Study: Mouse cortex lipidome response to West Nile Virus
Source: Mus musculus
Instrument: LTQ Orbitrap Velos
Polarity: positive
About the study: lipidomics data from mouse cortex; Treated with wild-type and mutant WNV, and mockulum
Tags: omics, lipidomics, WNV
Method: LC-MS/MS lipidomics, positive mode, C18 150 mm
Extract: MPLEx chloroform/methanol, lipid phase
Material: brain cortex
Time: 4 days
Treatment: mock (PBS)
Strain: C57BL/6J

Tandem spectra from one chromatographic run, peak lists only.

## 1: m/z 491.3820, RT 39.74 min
1) 177.0140 / 6
2) 235.2578 / 9
3) 333.1832 / 7
4) 341.1024 / 7
5) 372.3819 / 6
6) 401.4032 / 6
7) 403.2101 / 8
8) 406.8098 / 13
9) 407.6837 / 6
10) 419.4854 / 17
11) 428.4041 / 8
12) 431.0429 / 9
13) 432.1952 / 7
14) 446.4212 / 28
15) 447.4289 / 9
16) 455.3045 / 8
17) 473.4349 / 100
18) 474.4525 / 22

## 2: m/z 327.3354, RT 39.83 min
1) 93.9881 / 3
2) 98.9840 / 100
3) 138.0235 / 4
4) 153.0696 / 8
5) 164.9196 / 11
6) 174.9916 / 22
7) 177.9355 / 3
8) 215.0675 / 4
9) 233.0354 / 26
10) 251.0434 / 5
11) 257.8750 / 3

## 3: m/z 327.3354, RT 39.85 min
1) 175.0112 / 6
2) 189.0750 / 3
3) 241.1794 / 3
4) 250.9234 / 100
5) 255.2245 / 5
6) 267.1228 / 9
7) 269.0688 / 2
8) 281.1928 / 17
9) 283.3084 / 2
10) 285.2516 / 3
11) 291.1335 / 3
12) 299.3309 / 3
13) 309.1275 / 16
14) 310.2635 / 7

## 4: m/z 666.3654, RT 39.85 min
1) 215.1426 / 4
2) 223.0511 / 4
3) 271.2052 / 8
4) 279.1137 / 10
5) 335.1760 / 10
6) 433.1534 / 6
7) 453.1215 / 8
8) 509.1842 / 42
9) 565.2460 / 12
10) 621.3089 / 100

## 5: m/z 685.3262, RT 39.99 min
1) 221.1355 / 2
2) 298.9397 / 4
3) 340.9958 / 7
4) 342.0325 / 4
5) 355.0083 / 16
6) 355.9930 / 14
7) 358.9994 / 3
8) 415.2229 / 3
9) 429.0339 / 45
10) 430.0512 / 100
11) 564.6501 / 3
12) 586.5734 / 3
13) 587.5168 / 3
14) 600.2094 / 5
15) 640.4801 / 2
16) 641.9748 / 3
17) 666.8311 / 2
18) 667.6435 / 9

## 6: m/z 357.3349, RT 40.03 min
1) 115.0192 / 10
2) 177.0292 / 9
3) 201.0288 / 12
4) 245.1801 / 39
5) 247.0763 / 8
6) 265.3280 / 10
7) 267.0583 / 13
8) 268.0048 / 16
9) 268.9955 / 100
10) 269.9123 / 28
11) 271.0795 / 8
12) 283.1576 / 11
13) 284.9534 / 29
14) 312.0779 / 9
15) 339.3215 / 76
16) 340.1442 / 10
17) 341.0065 / 8
18) 348.1184 / 10

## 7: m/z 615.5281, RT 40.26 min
1) 289.1037 / 28
2) 324.9556 / 33
3) 357.0773 / 31
4) 359.9189 / 20
5) 375.1248 / 28
6) 405.1839 / 29
7) 411.2033 / 35
8) 489.2032 / 24
9) 517.2927 / 29
10) 533.2108 / 51
11) 541.3995 / 27
12) 552.4386 / 37
13) 555.5250 / 28
14) 572.7188 / 21
15) 579.3825 / 25
16) 580.3638 / 30
17) 597.5094 / 100
18) 598.5021 / 89

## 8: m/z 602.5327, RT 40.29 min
1) 348.2369 / 2
2) 352.3079 / 3
3) 484.3933 / 4
4) 514.3996 / 2
5) 517.1938 / 6
6) 525.0105 / 3
7) 539.5156 / 100
8) 543.7486 / 4
9) 544.4697 / 2
10) 557.5666 / 55
11) 559.4137 / 2
12) 561.7130 / 3
13) 570.4471 / 2
14) 584.4406 / 9
15) 585.4061 / 6

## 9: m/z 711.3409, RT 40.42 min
1) 227.1057 / 33
2) 255.2922 / 19
3) 309.1559 / 30
4) 377.2361 / 21
5) 494.6504 / 19
6) 525.2870 / 21
7) 530.5950 / 35
8) 591.6083 / 33
9) 612.5844 / 54
10) 613.7577 / 100
11) 626.4097 / 51
12) 627.1364 / 21
13) 653.4182 / 41
14) 666.5059 / 94
15) 667.5084 / 32
16) 692.7240 / 25
17) 693.6995 / 67
18) 694.4657 / 93

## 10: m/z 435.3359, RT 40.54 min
1) 127.0466 / 11
2) 128.0316 / 7
3) 141.0139 / 11
4) 142.1165 / 6
5) 210.9188 / 10
6) 276.1566 / 7
7) 277.1221 / 11
8) 290.2216 / 8
9) 291.1253 / 11
10) 308.1495 / 6
11) 309.2295 / 9
12) 320.8820 / 23
13) 322.8436 / 100
14) 323.9111 / 8
15) 324.9423 / 30
16) 390.3863 / 9
17) 417.3814 / 17
18) 418.4042 / 6

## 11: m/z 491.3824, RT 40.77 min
1) 195.1104 / 5
2) 307.0555 / 7
3) 328.3914 / 5
4) 329.3163 / 11
5) 372.2649 / 5
6) 408.1978 / 5
7) 409.2429 / 10
8) 430.7355 / 6
9) 431.3466 / 17
10) 433.3246 / 9
11) 435.1364 / 9
12) 445.3665 / 21
13) 446.3518 / 100
14) 447.3109 / 6
15) 455.3335 / 8
16) 463.5340 / 9
17) 473.3692 / 88
18) 474.2288 / 19

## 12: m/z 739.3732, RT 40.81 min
1) 184.0717 / 7
2) 597.6064 / 10
3) 598.4807 / 11
4) 640.6250 / 11
5) 641.7797 / 11
6) 647.7627 / 7
7) 653.8732 / 12
8) 654.9600 / 9
9) 676.7788 / 8
10) 678.1838 / 10
11) 679.3270 / 9
12) 681.2461 / 18
13) 682.3986 / 8
14) 693.3589 / 13
15) 694.3611 / 100
16) 707.6560 / 10
17) 720.5769 / 9
18) 721.5507 / 13

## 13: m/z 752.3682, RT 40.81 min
1) 120.0788 / 5
2) 128.9523 / 8
3) 141.0095 / 4
4) 184.0728 / 100
5) 194.1137 / 7
6) 195.1597 / 5
7) 221.1241 / 5
8) 281.1005 / 4
9) 330.7969 / 5
10) 387.3387 / 5
11) 395.1189 / 5
12) 413.7538 / 5
13) 457.3743 / 10
14) 471.3584 / 8
15) 473.3736 / 19
16) 567.8163 / 6
17) 646.7913 / 5
18) 741.4852 / 5

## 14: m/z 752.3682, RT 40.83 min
1) 184.0271 / 42
2) 392.2868 / 43
3) 457.3842 / 9
4) 473.4106 / 11
5) 567.5406 / 15
6) 603.6262 / 11
7) 611.3817 / 14
8) 653.6523 / 100
9) 654.6813 / 50
10) 667.1691 / 18
11) 692.1990 / 18
12) 707.5339 / 19
13) 716.3486 / 9
14) 717.5010 / 11
15) 733.8013 / 15
16) 734.5638 / 18
17) 735.6766 / 24
18) 742.9601 / 14

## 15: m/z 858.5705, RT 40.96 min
1) 207.9526 / 6
2) 402.3455 / 3
3) 500.3444 / 3
4) 651.5833 / 22
5) 671.6362 / 2
6) 673.5508 / 100
7) 691.6472 / 3
8) 760.5763 / 19
9) 771.5725 / 56
10) 841.4440 / 2

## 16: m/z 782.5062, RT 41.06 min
1) 184.0725 / 15
2) 219.1733 / 100
3) 260.1633 / 49
4) 303.1690 / 22
5) 346.1746 / 30

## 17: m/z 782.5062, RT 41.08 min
1) 184.1526 / 3
2) 219.1928 / 4
3) 244.1453 / 3
4) 260.0863 / 38
5) 303.1754 / 9
6) 346.1324 / 42
7) 564.3372 / 100
8) 723.5530 / 7

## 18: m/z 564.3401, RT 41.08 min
1) 219.1736 / 100
2) 260.1636 / 33
3) 346.1750 / 26

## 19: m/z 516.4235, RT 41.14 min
1) 327.2216 / 8
2) 333.3657 / 8
3) 403.0090 / 6
4) 406.3547 / 6
5) 419.1859 / 7
6) 425.3053 / 9
7) 431.1916 / 9
8) 453.3586 / 66
9) 465.5099 / 6
10) 467.4364 / 5
11) 471.3667 / 100
12) 480.3685 / 13
13) 481.3070 / 14
14) 488.7273 / 9
15) 498.3942 / 80
16) 499.3693 / 55
17) 507.8853 / 7
18) 510.2585 / 5

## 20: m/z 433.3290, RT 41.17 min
1) 127.0267 / 54
2) 141.1506 / 63
3) 149.1112 / 6
4) 273.7182 / 3
5) 275.0671 / 96
6) 287.8998 / 3
7) 289.1044 / 100
8) 293.1729 / 16
9) 307.1711 / 22
10) 318.9336 / 4
11) 320.8984 / 19
12) 322.9572 / 17
13) 416.3939 / 4

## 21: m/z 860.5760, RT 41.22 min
1) 207.9399 / 12
2) 219.1242 / 7
3) 511.2685 / 7
4) 642.4943 / 9
5) 652.7961 / 11
6) 653.6416 / 18
7) 673.5945 / 19
8) 674.5400 / 23
9) 675.5726 / 100
10) 762.5260 / 17
11) 773.6094 / 75
12) 774.6903 / 8
13) 775.6179 / 9
14) 800.2456 / 16
15) 817.3308 / 8
16) 824.6302 / 7
17) 842.7262 / 14
18) 850.9315 / 6

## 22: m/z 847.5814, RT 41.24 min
1) 219.2100 / 47
2) 552.5466 / 24
3) 564.6027 / 39
4) 565.4771 / 56
5) 566.3999 / 56
6) 577.2524 / 21
7) 633.2214 / 30
8) 634.3345 / 100
9) 662.7509 / 65
10) 706.5692 / 20
11) 724.6652 / 45
12) 760.5806 / 32
13) 762.2034 / 36
14) 770.4830 / 38
15) 801.2563 / 30
16) 803.7371 / 49
17) 804.5353 / 53
18) 812.6681 / 20

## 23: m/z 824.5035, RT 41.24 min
1) 164.0062 / 5
2) 184.0725 / 5
3) 219.1736 / 8
4) 220.1768 / 6
5) 368.1565 / 10
6) 369.1599 / 12
7) 370.1623 / 5
8) 386.1670 / 7
9) 387.1697 / 7
10) 388.1729 / 3
11) 586.3239 / 3
12) 587.3261 / 14
13) 588.3292 / 20
14) 603.3534 / 3
15) 605.3374 / 5
16) 606.3389 / 7
17) 768.4439 / 6
18) 824.5052 / 100

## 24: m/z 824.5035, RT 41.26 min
1) 325.1634 / 6
2) 326.3008 / 7
3) 368.1031 / 14
4) 369.1178 / 22
5) 370.1008 / 10
6) 383.1292 / 9
7) 386.1851 / 12
8) 387.1674 / 14
9) 388.1770 / 7
10) 586.3512 / 18
11) 587.3387 / 77
12) 588.3456 / 100
13) 604.3771 / 10
14) 605.3617 / 39
15) 606.3389 / 53
16) 767.5929 / 15
17) 768.4952 / 51
18) 806.4963 / 6

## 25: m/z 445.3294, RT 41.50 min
1) 97.1011 / 5
2) 125.0144 / 5
3) 128.9529 / 10
4) 149.0228 / 42
5) 154.0412 / 34
6) 170.0961 / 18
7) 206.0724 / 62
8) 207.0802 / 4
9) 218.0727 / 4
10) 220.0890 / 7
11) 240.2688 / 3
12) 306.3152 / 17
13) 341.0153 / 6
14) 359.0298 / 7
15) 362.2598 / 70
16) 405.9460 / 3
17) 428.3068 / 100
18) 445.3346 / 82

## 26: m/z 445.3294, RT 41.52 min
1) 139.1334 / 20
2) 141.0662 / 7
3) 170.0311 / 3
4) 205.9668 / 16
5) 240.2903 / 4
6) 255.2390 / 4
7) 287.1247 / 6
8) 289.2510 / 7
9) 307.1446 / 34
10) 357.3495 / 4
11) 360.0619 / 8
12) 362.3040 / 35
13) 385.1198 / 4
14) 403.3816 / 4
15) 427.3467 / 8
16) 428.2250 / 100
17) 429.1719 / 24
18) 445.3233 / 33

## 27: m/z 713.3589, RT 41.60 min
1) 539.4789 / 5
2) 576.5684 / 4
3) 599.0386 / 5
4) 614.6399 / 9
5) 615.5977 / 10
6) 628.1782 / 7
7) 630.8533 / 4
8) 649.4955 / 13
9) 650.3271 / 100
10) 653.5559 / 7
11) 654.9329 / 4
12) 657.5475 / 5
13) 668.4926 / 5
14) 670.5955 / 4
15) 678.4875 / 4
16) 694.5547 / 9
17) 695.4775 / 11
18) 696.4122 / 10

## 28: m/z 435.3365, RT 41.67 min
1) 127.0871 / 8
2) 128.1539 / 6
3) 141.0804 / 10
4) 142.1310 / 7
5) 171.2131 / 5
6) 210.9227 / 12
7) 225.1175 / 8
8) 275.2293 / 5
9) 276.1318 / 14
10) 277.1559 / 13
11) 290.1555 / 8
12) 291.1111 / 8
13) 320.9251 / 31
14) 322.8785 / 100
15) 323.9274 / 9
16) 324.8817 / 39
17) 417.3698 / 15
18) 418.2551 / 5

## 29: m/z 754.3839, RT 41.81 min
1) 362.3377 / 7
2) 365.0900 / 8
3) 380.3959 / 6
4) 392.2324 / 9
5) 435.2282 / 7
6) 613.7045 / 7
7) 633.6204 / 15
8) 634.7236 / 11
9) 655.7019 / 100
10) 656.5687 / 43
11) 663.7483 / 6
12) 669.0369 / 18
13) 695.6063 / 24
14) 709.8652 / 16
15) 719.3210 / 8
16) 735.5823 / 16
17) 736.5745 / 43
18) 737.5044 / 9

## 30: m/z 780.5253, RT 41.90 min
1) 184.0628 / 40
2) 595.4689 / 33
3) 597.5765 / 41
4) 623.3909 / 39
5) 639.5339 / 82
6) 641.6808 / 31
7) 682.6892 / 35
8) 719.6366 / 51
9) 720.3593 / 58
10) 724.4348 / 63
11) 736.0178 / 51
12) 737.4741 / 56
13) 748.5175 / 31
14) 750.4457 / 56
15) 751.7596 / 43
16) 762.4351 / 100
17) 763.3961 / 36
18) 771.8168 / 36

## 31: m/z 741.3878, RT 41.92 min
1) 255.1867 / 2
2) 339.2802 / 3
3) 475.4469 / 3
4) 600.5268 / 5
5) 621.5020 / 3
6) 642.6194 / 5
7) 643.5104 / 6
8) 653.5444 / 2
9) 678.2773 / 100
10) 679.2153 / 4
11) 681.5464 / 4
12) 682.5087 / 3
13) 683.4786 / 3
14) 696.2583 / 9
15) 697.6292 / 3
16) 722.5537 / 4
17) 723.5526 / 11
18) 724.5437 / 3

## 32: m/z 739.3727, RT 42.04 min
1) 270.2612 / 7
2) 297.2223 / 10
3) 361.3497 / 7
4) 379.2438 / 10
5) 640.8872 / 23
6) 641.5995 / 28
7) 653.9489 / 16
8) 654.9774 / 9
9) 657.7084 / 6
10) 676.7483 / 9
11) 679.4106 / 7
12) 680.5289 / 15
13) 693.6412 / 21
14) 694.3429 / 100
15) 695.2742 / 16
16) 720.6980 / 29
17) 721.5729 / 40
18) 722.4271 / 8

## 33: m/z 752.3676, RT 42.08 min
1) 392.3615 / 33
2) 423.2468 / 15
3) 479.3745 / 13
4) 497.3702 / 19
5) 567.5560 / 24
6) 611.6041 / 13
7) 631.5038 / 13
8) 653.5444 / 100
9) 654.6375 / 37
10) 667.4888 / 22
11) 689.6440 / 23
12) 692.9136 / 13
13) 708.4250 / 12
14) 709.8092 / 17
15) 730.3221 / 13
16) 733.5867 / 17
17) 734.6102 / 65
18) 735.5037 / 15

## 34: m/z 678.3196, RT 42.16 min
1) 303.3486 / 11
2) 321.3043 / 66
3) 339.9444 / 100
4) 468.1805 / 11
5) 482.0730 / 14
6) 496.2741 / 18
7) 510.1455 / 18
8) 524.1254 / 22
9) 538.1378 / 28
10) 552.1714 / 21
11) 566.2148 / 23
12) 580.2816 / 26
13) 594.2233 / 28
14) 608.4016 / 18
15) 622.3578 / 9
16) 636.2401 / 6
17) 660.3982 / 6
18) 661.5000 / 22

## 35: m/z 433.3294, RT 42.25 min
1) 99.1021 / 7
2) 127.1013 / 40
3) 141.0689 / 56
4) 148.9866 / 9
5) 208.9701 / 6
6) 210.9556 / 6
7) 275.0607 / 100
8) 289.0845 / 79
9) 293.2387 / 15
10) 307.2057 / 14
11) 318.9923 / 4
12) 320.8821 / 44
13) 321.9337 / 4
14) 322.8991 / 32
15) 323.9613 / 2
16) 415.4753 / 3

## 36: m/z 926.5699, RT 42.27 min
1) 116.9830 / 3
2) 133.0712 / 2
3) 135.8602 / 3
4) 142.9480 / 5
5) 260.2169 / 2
6) 286.9896 / 18
7) 493.1424 / 3
8) 509.2032 / 27
9) 511.2201 / 13
10) 549.8067 / 2
11) 589.1242 / 3
12) 666.5143 / 2
13) 703.9316 / 2
14) 839.4556 / 100
15) 840.4578 / 7

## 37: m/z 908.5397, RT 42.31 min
1) 649.5912 / 41
2) 667.5470 / 5
3) 723.6438 / 9
4) 724.6161 / 100
5) 822.5989 / 3
6) 823.7242 / 6
7) 824.5327 / 23
8) 873.3328 / 5
9) 891.5836 / 7

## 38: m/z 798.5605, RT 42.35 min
1) 184.0463 / 19
2) 433.0733 / 4
3) 485.3578 / 4
4) 576.5627 / 3
5) 577.7925 / 3
6) 580.2812 / 4
7) 591.5524 / 3
8) 659.4125 / 3
9) 668.6072 / 5
10) 700.5092 / 5
11) 706.6072 / 5
12) 739.4758 / 26
13) 743.2201 / 3
14) 754.6462 / 4
15) 755.6333 / 28
16) 762.9388 / 4
17) 780.6874 / 100
18) 798.5516 / 66

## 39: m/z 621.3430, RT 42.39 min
1) 161.0486 / 4
2) 173.0610 / 3
3) 225.0198 / 15
4) 229.0259 / 10
5) 239.0217 / 19
6) 281.0688 / 3
7) 285.1668 / 2
8) 295.1358 / 4
9) 335.2603 / 2
10) 337.1588 / 14
11) 351.2904 / 4
12) 415.1680 / 100
13) 433.2337 / 3
14) 509.2796 / 4
15) 565.2675 / 25

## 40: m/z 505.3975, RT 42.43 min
1) 255.2323 / 2
2) 281.0356 / 2
3) 302.1697 / 2
4) 313.1918 / 2
5) 337.2600 / 2
6) 419.9904 / 5
7) 420.9577 / 3
8) 433.0323 / 3
9) 444.2005 / 2
10) 447.0261 / 3
11) 447.9170 / 4
12) 459.2348 / 3
13) 460.3754 / 8
14) 463.2921 / 5
15) 469.3255 / 3
16) 487.3428 / 34
17) 488.3208 / 17
18) 505.3927 / 100

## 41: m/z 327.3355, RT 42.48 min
1) 98.9839 / 100
2) 123.1159 / 4
3) 128.9525 / 5
4) 133.0845 / 5
5) 164.9196 / 19
6) 174.9912 / 31
7) 233.0344 / 12
8) 251.0443 / 5
9) 281.0601 / 4

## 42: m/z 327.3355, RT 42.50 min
1) 175.0046 / 12
2) 251.0163 / 100
3) 267.1639 / 6
4) 281.1745 / 18
5) 282.2240 / 3
6) 285.2502 / 5
7) 291.0872 / 2
8) 309.3114 / 13
9) 310.3704 / 5

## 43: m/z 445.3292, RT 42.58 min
1) 96.9080 / 4
2) 97.1008 / 8
3) 128.9528 / 10
4) 139.8302 / 7
5) 147.0776 / 5
6) 147.0837 / 5
7) 149.0228 / 100
8) 149.0445 / 14
9) 164.9214 / 7
10) 206.0730 / 23
11) 279.9970 / 6
12) 333.8203 / 7
13) 341.0149 / 11
14) 358.0948 / 5
15) 359.0292 / 17
16) 362.2601 / 26
17) 376.9999 / 6
18) 428.3067 / 32

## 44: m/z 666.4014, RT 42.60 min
1) 128.9528 / 2
2) 215.1416 / 3
3) 223.0510 / 6
4) 227.2001 / 13
5) 271.2052 / 7
6) 279.1133 / 11
7) 281.2824 / 6
8) 335.1769 / 11
9) 433.1516 / 7
10) 453.1216 / 9
11) 509.1844 / 40
12) 565.2454 / 12
13) 621.3085 / 100

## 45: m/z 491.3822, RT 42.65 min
1) 348.2614 / 2
2) 395.9365 / 2
3) 403.0524 / 7
4) 406.0020 / 6
5) 407.1227 / 2
6) 430.9288 / 2
7) 433.0997 / 2
8) 445.3878 / 10
9) 446.3235 / 100
10) 461.2159 / 3
11) 473.4481 / 35
12) 474.3701 / 4

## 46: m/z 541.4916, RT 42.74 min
1) 201.1120 / 40
2) 294.1974 / 8
3) 456.2600 / 16
4) 457.0873 / 28
5) 465.8142 / 15
6) 467.2222 / 9
7) 470.0432 / 8
8) 479.3645 / 12
9) 481.3577 / 14
10) 483.2867 / 9
11) 485.2248 / 14
12) 496.5620 / 49
13) 497.5169 / 10
14) 505.3888 / 24
15) 508.1848 / 12
16) 523.5438 / 100
17) 524.5635 / 56
18) 525.4509 / 8

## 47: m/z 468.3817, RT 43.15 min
1) 171.0516 / 4
2) 309.1499 / 22
3) 311.0272 / 12
4) 329.1502 / 100
5) 330.3065 / 3
6) 365.2450 / 52
7) 366.2168 / 3
8) 367.2076 / 25
9) 395.3969 / 4
10) 423.1686 / 8
11) 450.3735 / 5
12) 451.3187 / 4

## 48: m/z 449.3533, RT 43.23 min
1) 85.1080 / 16
2) 86.0623 / 8
3) 141.0193 / 75
4) 142.0642 / 56
5) 143.0914 / 9
6) 266.1728 / 6
7) 289.2371 / 13
8) 290.1015 / 74
9) 291.0926 / 54
10) 307.1778 / 23
11) 308.1677 / 85
12) 309.1682 / 100
13) 347.3657 / 11
14) 377.4181 / 11
15) 403.3586 / 9
16) 404.2926 / 17
17) 431.3323 / 66
18) 432.3364 / 10

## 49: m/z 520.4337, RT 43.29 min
1) 169.0958 / 9
2) 222.1266 / 6
3) 309.1622 / 6
4) 376.2996 / 7
5) 388.2154 / 6
6) 419.3403 / 11
7) 431.4595 / 8
8) 435.2044 / 11
9) 435.9612 / 8
10) 439.4836 / 7
11) 457.4985 / 27
12) 462.4703 / 10
13) 474.5671 / 10
14) 475.4218 / 52
15) 488.3777 / 6
16) 502.5085 / 48
17) 503.4020 / 100
18) 504.2569 / 6

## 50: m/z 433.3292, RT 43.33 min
1) 98.9840 / 100
2) 149.0230 / 26
3) 208.0689 / 2
4) 208.9525 / 18
5) 210.9492 / 25
6) 212.9463 / 3
7) 320.9179 / 3
8) 322.9154 / 3
9) 350.2405 / 4
10) 416.2888 / 5

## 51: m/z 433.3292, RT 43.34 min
1) 99.0866 / 8
2) 127.0785 / 21
3) 141.1050 / 33
4) 148.9666 / 28
5) 209.0001 / 7
6) 211.0013 / 10
7) 273.9582 / 3
8) 275.0967 / 70
9) 289.1666 / 52
10) 293.1343 / 15
11) 307.1237 / 11
12) 318.9282 / 14
13) 320.9174 / 100
14) 321.9733 / 6
15) 322.9156 / 97
16) 350.3426 / 5
17) 415.3741 / 8
18) 416.3921 / 12

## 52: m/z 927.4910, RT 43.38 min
1) 286.9161 / 100
2) 663.5870 / 13
3) 671.2562 / 6
4) 839.5021 / 7
5) 840.5139 / 15
6) 909.5490 / 3
7) 927.4918 / 34

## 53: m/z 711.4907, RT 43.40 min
1) 262.1874 / 17
2) 263.2493 / 14
3) 264.2530 / 9
4) 311.0295 / 15
5) 363.2227 / 8
6) 467.2248 / 9
7) 529.8663 / 20
8) 530.5730 / 24
9) 531.6069 / 11
10) 548.5780 / 21
11) 591.5793 / 9
12) 613.4657 / 20
13) 626.2191 / 9
14) 653.5277 / 18
15) 658.7736 / 7
16) 666.7981 / 21
17) 692.8104 / 11
18) 694.1583 / 100

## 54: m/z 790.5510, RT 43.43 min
1) 291.2194 / 3
2) 341.3325 / 4
3) 365.3235 / 2
4) 435.5345 / 4
5) 605.6885 / 7
6) 649.5614 / 100
7) 650.2507 / 2
8) 651.7978 / 3
9) 667.6509 / 3
10) 692.7205 / 4
11) 746.0634 / 3
12) 747.4991 / 11
13) 772.8469 / 5

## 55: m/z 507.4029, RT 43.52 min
1) 167.1360 / 6
2) 224.9833 / 9
3) 253.0881 / 11
4) 336.3272 / 13
5) 353.3339 / 6
6) 419.4021 / 17
7) 435.4290 / 17
8) 447.4869 / 10
9) 448.4747 / 8
10) 449.3443 / 6
11) 461.5252 / 18
12) 462.5187 / 31
13) 465.5175 / 13
14) 471.4749 / 30
15) 475.5119 / 20
16) 489.4671 / 100
17) 490.3459 / 7
18) 498.9842 / 17

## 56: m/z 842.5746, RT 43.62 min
1) 207.9687 / 7
2) 294.2618 / 7
3) 486.3624 / 16
4) 522.5455 / 7
5) 622.5073 / 100
6) 634.6621 / 18
7) 657.7198 / 58
8) 659.4207 / 7
9) 689.5212 / 8
10) 704.1169 / 9
11) 740.4259 / 8
12) 755.6627 / 9
13) 757.6490 / 40
14) 783.5208 / 14
15) 784.6511 / 10
16) 806.7015 / 10
17) 824.6720 / 29
18) 825.7490 / 13

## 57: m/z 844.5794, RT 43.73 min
1) 408.3580 / 34
2) 468.3705 / 6
3) 531.3811 / 5
4) 626.4928 / 7
5) 644.5541 / 6
6) 659.6220 / 90
7) 660.3558 / 7
8) 672.6154 / 9
9) 732.5670 / 12
10) 735.6521 / 15
11) 746.6710 / 6
12) 757.6311 / 13
13) 785.6292 / 28
14) 788.5986 / 55
15) 808.8645 / 13
16) 826.6801 / 16
17) 827.6884 / 14
18) 844.5760 / 100

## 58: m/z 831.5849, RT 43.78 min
1) 110.0209 / 4
2) 120.9656 / 20
3) 207.9972 / 100
4) 209.0014 / 8
5) 218.9177 / 2
6) 219.1736 / 25
7) 220.1770 / 18
8) 221.1815 / 4
9) 283.0172 / 8
10) 431.4065 / 2
11) 624.5033 / 18
12) 645.4869 / 3
13) 646.4869 / 34
14) 693.5737 / 2

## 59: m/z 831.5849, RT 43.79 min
1) 207.9529 / 18
2) 220.1951 / 4
3) 395.4298 / 3
4) 584.4543 / 4
5) 611.4401 / 2
6) 623.6802 / 3
7) 624.6091 / 16
8) 645.8384 / 9
9) 646.5225 / 100
10) 664.5435 / 8
11) 733.6793 / 12
12) 743.5997 / 11
13) 744.6011 / 35
14) 772.7029 / 2
15) 776.4757 / 3
16) 813.6271 / 4
17) 814.7002 / 2

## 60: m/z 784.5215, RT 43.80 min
1) 163.1113 / 15
2) 184.0725 / 100
3) 203.1426 / 26
4) 207.9978 / 11
5) 210.8856 / 8
6) 219.1737 / 97
7) 220.1771 / 48
8) 260.1633 / 19
9) 346.1714 / 21
10) 347.1793 / 13
11) 416.3616 / 8
12) 437.3353 / 10
13) 536.2143 / 8
14) 551.3335 / 9
15) 686.4280 / 29
16) 737.8746 / 8
17) 739.0985 / 7
18) 769.4899 / 10

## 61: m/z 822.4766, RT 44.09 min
1) 197.1831 / 17
2) 300.0896 / 72
3) 343.2029 / 58
4) 518.3495 / 96
5) 681.7228 / 100
6) 682.3422 / 67
7) 737.5906 / 77
8) 738.9022 / 22

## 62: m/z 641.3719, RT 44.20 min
1) 195.1037 / 18
2) 265.2678 / 21
3) 313.3661 / 16
4) 345.2426 / 19
5) 365.3914 / 75
6) 383.3643 / 97
7) 496.7253 / 27
8) 563.4422 / 18
9) 577.7173 / 21
10) 578.6108 / 100
11) 581.4535 / 26
12) 593.1398 / 27
13) 595.3190 / 24
14) 596.6611 / 59
15) 597.5848 / 25
16) 623.0081 / 28
17) 623.6443 / 66
18) 624.4363 / 52

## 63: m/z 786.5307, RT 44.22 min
1) 184.1291 / 8
2) 324.0124 / 11
3) 397.3279 / 11
4) 485.5142 / 19
5) 509.5055 / 15
6) 550.4767 / 12
7) 648.2803 / 14
8) 649.5719 / 26
9) 688.4568 / 28
10) 701.7906 / 23
11) 728.0471 / 28
12) 740.3145 / 28
13) 757.6060 / 30
14) 768.4645 / 39
15) 786.5260 / 100

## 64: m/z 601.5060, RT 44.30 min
1) 203.1618 / 3
2) 204.1599 / 3
3) 241.1347 / 2
4) 269.1284 / 3
5) 270.1582 / 7
6) 271.1718 / 2
7) 313.2501 / 51
8) 314.1867 / 100
9) 315.2211 / 53
10) 343.2700 / 3
11) 344.2245 / 4
12) 345.2180 / 3
13) 368.2824 / 2

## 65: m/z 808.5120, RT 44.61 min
1) 184.0019 / 100
2) 185.0113 / 9
3) 225.8070 / 3
4) 281.2972 / 5
5) 370.1265 / 28
6) 372.2871 / 24
7) 392.2780 / 41
8) 412.2144 / 12
9) 415.3004 / 8
10) 556.2911 / 15
11) 590.5804 / 7
12) 605.1900 / 4
13) 606.3488 / 23
14) 623.7126 / 91
15) 747.6985 / 16
16) 772.4794 / 6
17) 808.5043 / 47

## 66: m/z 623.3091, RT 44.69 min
1) 155.1688 / 10
2) 157.1138 / 11
3) 169.1052 / 11
4) 171.1945 / 13
5) 183.0599 / 12
6) 197.0617 / 10
7) 199.1330 / 14
8) 201.1360 / 11
9) 209.1292 / 11
10) 213.0866 / 12
11) 225.1328 / 11
12) 237.2324 / 11
13) 239.1631 / 17
14) 267.1782 / 11
15) 297.2235 / 9
16) 313.2555 / 100
17) 367.1609 / 23
18) 606.3104 / 18

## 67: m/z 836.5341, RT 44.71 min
1) 415.2699 / 7
2) 451.2365 / 15
3) 466.1887 / 4
4) 507.9193 / 6
5) 651.6497 / 100
6) 652.8213 / 3
7) 657.1149 / 19
8) 738.5237 / 16
9) 743.0653 / 5
10) 749.7552 / 12
11) 783.0490 / 9
12) 818.9271 / 28

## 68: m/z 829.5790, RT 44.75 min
1) 179.0772 / 6
2) 219.2234 / 100
3) 367.2008 / 7
4) 383.2178 / 5
5) 463.1245 / 6
6) 497.4218 / 9
7) 547.1720 / 6
8) 591.4843 / 9
9) 655.6661 / 5
10) 709.7532 / 7
11) 728.0507 / 7
12) 728.7734 / 4
13) 742.5127 / 15
14) 770.5930 / 3
15) 784.4010 / 11
16) 811.6682 / 19
17) 812.6599 / 4
18) 829.5862 / 29

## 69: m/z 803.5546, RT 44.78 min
1) 184.0315 / 32
2) 453.2085 / 47
3) 493.3198 / 26
4) 494.0858 / 21
5) 517.3916 / 14
6) 561.3211 / 35
7) 662.4774 / 17
8) 716.6560 / 20
9) 717.5604 / 21
10) 723.2345 / 12
11) 741.6323 / 31
12) 743.4647 / 87
13) 744.4601 / 59
14) 760.6960 / 100
15) 761.4836 / 43
16) 785.3715 / 55
17) 786.7365 / 23
18) 787.7397 / 26

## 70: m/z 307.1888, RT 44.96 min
1) 85.0258 / 5
2) 99.1195 / 13
3) 141.1545 / 45
4) 149.1034 / 100
5) 166.9740 / 29
6) 250.8132 / 7
7) 279.2167 / 4
8) 289.2982 / 5

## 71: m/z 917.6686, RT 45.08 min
1) 265.9196 / 53
2) 469.4746 / 31
3) 470.4306 / 100
4) 471.3853 / 18
5) 607.3302 / 10
6) 640.5637 / 14
7) 652.5261 / 69
8) 674.7116 / 50
9) 731.7787 / 10
10) 732.5695 / 21
11) 741.8090 / 9
12) 772.6316 / 36
13) 819.6809 / 27
14) 830.5406 / 40
15) 831.5814 / 22
16) 844.3234 / 11
17) 899.3789 / 30
18) 900.4928 / 30

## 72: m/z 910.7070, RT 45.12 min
1) 265.0662 / 3
2) 283.0074 / 15
3) 284.0674 / 7
4) 285.0820 / 9
5) 628.5823 / 9
6) 648.5142 / 40
7) 649.5396 / 31
8) 650.5850 / 100
9) 651.4365 / 3
10) 667.7458 / 3
11) 723.5599 / 7
12) 724.6754 / 4
13) 725.6467 / 17
14) 769.9015 / 3
15) 805.7946 / 2
16) 823.6531 / 5
17) 852.6084 / 3
18) 892.5996 / 8

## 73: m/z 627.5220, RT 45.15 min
1) 147.0984 / 3
2) 157.0488 / 3
3) 203.1246 / 3
4) 204.1197 / 3
5) 266.3206 / 4
6) 269.1977 / 6
7) 270.2527 / 10
8) 271.2693 / 8
9) 288.3054 / 3
10) 326.2843 / 3
11) 339.2826 / 57
12) 340.2602 / 100
13) 341.2738 / 92
14) 344.3302 / 5
15) 393.3027 / 2
16) 395.3772 / 5
17) 424.3335 / 2
18) 571.7372 / 3

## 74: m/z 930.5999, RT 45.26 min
1) 286.9497 / 48
2) 287.9031 / 7
3) 339.3409 / 2
4) 625.5673 / 100
5) 626.3737 / 2
6) 666.6125 / 3
7) 843.5464 / 7
8) 885.5852 / 3
